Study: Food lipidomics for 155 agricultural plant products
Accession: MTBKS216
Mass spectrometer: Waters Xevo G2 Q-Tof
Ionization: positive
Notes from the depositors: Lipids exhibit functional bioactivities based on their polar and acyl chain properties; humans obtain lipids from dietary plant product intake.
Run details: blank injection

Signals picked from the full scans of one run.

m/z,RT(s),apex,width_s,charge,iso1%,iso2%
141.964,813,1.9e2,2,-,-,-
105.957,814,2.3e2,2,-,-,-
170.134,814,3.9e2,2,-,-,-
138.070,814,2.1e2,2,-,-,-
197.039,814,1.8e2,1,-,-,-
258.108,814,3.1e2,2,-,-,-
318.139,815,1.9e2,3,-,-,-
183.101,815,1.2e2,2,-,-,-
234.056,816,1.8e2,2,-,-,-
216.029,816,2.2e2,1,-,-,-
182.984,816,4.9e2,3,-,-,-
139.049,817,4.7e2,1,-,-,-
258.113,817,1.3e2,2,-,-,-
145.982,817,1.6e2,2,-,-,-
141.959,818,2.3e2,1,-,-,-
199.175,818,1.5e2,1,-,-,-
149.026,818,2.3e2,2,-,-,-
200.063,819,1.6e2,3,-,-,-
105.955,819,2.5e2,1,-,-,-
149.021,820,3.0e2,2,-,-,-
301.903,820,1.3e2,2,-,-,-
215.026,820,2.2e2,1,-,-,-
169.091,820,1.6e2,1,-,-,-
118.086,821,1.9e2,4,-,-,-
139.050,821,1.6e2,2,-,-,-
187.001,822,4.4e2,2,-,-,-
171.152,822,4.2e2,3,-,-,-
129.102,822,3.2e2,2,-,-,-
103.954,822,3.6e2,2,-,-,-
141.961,822,2.9e2,2,-,-,-
139.120,822,1.7e2,3,-,-,-
103.957,823,4.1e2,3,-,-,-
105.949,823,1.4e2,2,-,-,-
216.037,823,2.3e2,2,-,-,-
145.985,823,1.9e2,6,-,-,-
258.114,824,2.3e2,1,-,-,-
149.024,824,1.8e2,3,-,-,-
391.285,824,1.2e2,1,-,-,-
219.174,824,1.8e2,2,-,-,-
241.197,825,1.7e2,4,-,-,-
